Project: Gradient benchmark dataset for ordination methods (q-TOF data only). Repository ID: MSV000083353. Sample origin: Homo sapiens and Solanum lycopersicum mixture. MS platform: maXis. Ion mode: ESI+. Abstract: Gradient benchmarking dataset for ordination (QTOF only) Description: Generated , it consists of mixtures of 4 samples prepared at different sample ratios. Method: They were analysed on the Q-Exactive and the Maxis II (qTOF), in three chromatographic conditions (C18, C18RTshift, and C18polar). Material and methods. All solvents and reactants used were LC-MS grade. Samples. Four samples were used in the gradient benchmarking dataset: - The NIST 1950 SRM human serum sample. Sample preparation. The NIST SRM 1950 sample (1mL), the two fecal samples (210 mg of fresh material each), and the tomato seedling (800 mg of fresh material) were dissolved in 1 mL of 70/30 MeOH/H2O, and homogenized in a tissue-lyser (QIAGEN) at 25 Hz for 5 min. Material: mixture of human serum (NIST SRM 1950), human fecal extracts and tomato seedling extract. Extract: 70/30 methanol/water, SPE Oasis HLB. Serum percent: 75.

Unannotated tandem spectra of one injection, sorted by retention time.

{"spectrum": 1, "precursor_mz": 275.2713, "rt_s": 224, "peaks": [[88.072, 106], [102.092, 203], [103.093, 40], [106.087, 314], [119.086, 50], [137.092, 37], [201.920, 44], [212.235, 91], [219.051, 46], [230.245, 255], [256.263, 999], [257.265, 248], [258.269, 40]]}

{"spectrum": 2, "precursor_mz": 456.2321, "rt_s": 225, "peaks": [[109.100, 75], [125.093, 67], [147.081, 215], [149.095, 277], [159.081, 108], [161.095, 132], [165.091, 136], [173.094, 97], [175.110, 84], [187.111, 227], [189.126, 111], [285.185, 349], [303.197, 999], [304.191, 62]]}

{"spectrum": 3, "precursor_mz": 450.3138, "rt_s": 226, "peaks": [[121.100, 148], [147.116, 157], [158.080, 279], [159.116, 165], [161.132, 186], [177.128, 173], [201.162, 540], [213.164, 150], [215.179, 305], [321.257, 422], [339.268, 670], [340.270, 228], [414.301, 999], [415.304, 253]]}

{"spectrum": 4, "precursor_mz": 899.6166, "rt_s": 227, "peaks": [[215.174, 39], [229.196, 36], [238.145, 47], [304.192, 48], [332.217, 37], [339.268, 154], [340.272, 50], [414.253, 56], [414.299, 999], [415.305, 235], [416.307, 47], [432.312, 225], [433.302, 60], [504.166, 38]]}

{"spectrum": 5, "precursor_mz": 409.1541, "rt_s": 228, "peaks": [[115.070, 312], [123.114, 316], [163.092, 320], [171.115, 468], [193.033, 375], [289.106, 496], [338.206, 437], [339.221, 999]]}

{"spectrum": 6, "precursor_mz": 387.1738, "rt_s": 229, "peaks": [[91.054, 26], [93.068, 24], [103.050, 38], [105.068, 999], [106.072, 101], [107.083, 29], [111.043, 27], [119.048, 54], [121.062, 143], [145.102, 20], [193.041, 23]]}

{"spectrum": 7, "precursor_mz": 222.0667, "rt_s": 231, "peaks": [[121.027, 155], [149.022, 999], [150.024, 110], [167.030, 27]]}

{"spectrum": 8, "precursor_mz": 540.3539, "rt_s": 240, "peaks": [[104.108, 249], [124.997, 63], [154.095, 40], [184.073, 999], [185.082, 117], [279.221, 48], [280.924, 40], [295.165, 36], [318.185, 37], [522.304, 41], [522.351, 63]]}

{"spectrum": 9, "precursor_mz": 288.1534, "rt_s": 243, "peaks": [[112.071, 63], [133.061, 44], [135.044, 999], [136.046, 57], [138.091, 239], [138.133, 56], [153.118, 47], [229.045, 50], [245.106, 47]]}

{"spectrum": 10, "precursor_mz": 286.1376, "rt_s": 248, "peaks": [[115.053, 169], [135.042, 211], [136.044, 28], [143.048, 183], [144.051, 24], [151.098, 23], [159.043, 51], [171.043, 220], [172.045, 22], [173.059, 67], [201.054, 999], [202.058, 138]]}

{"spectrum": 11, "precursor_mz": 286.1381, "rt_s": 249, "peaks": [[115.053, 226], [135.043, 264], [136.045, 21], [143.048, 247], [144.051, 29], [151.099, 28], [159.043, 57], [171.044, 215], [172.047, 25], [173.059, 90], [201.054, 999], [202.058, 116]]}

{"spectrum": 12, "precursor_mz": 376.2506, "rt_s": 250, "peaks": [[105.071, 116], [119.082, 122], [147.114, 106], [161.133, 130], [208.143, 153], [209.128, 849], [210.131, 154], [218.129, 461], [275.177, 279], [292.200, 704], [293.188, 516], [294.193, 133], [302.186, 999], [303.184, 236]]}
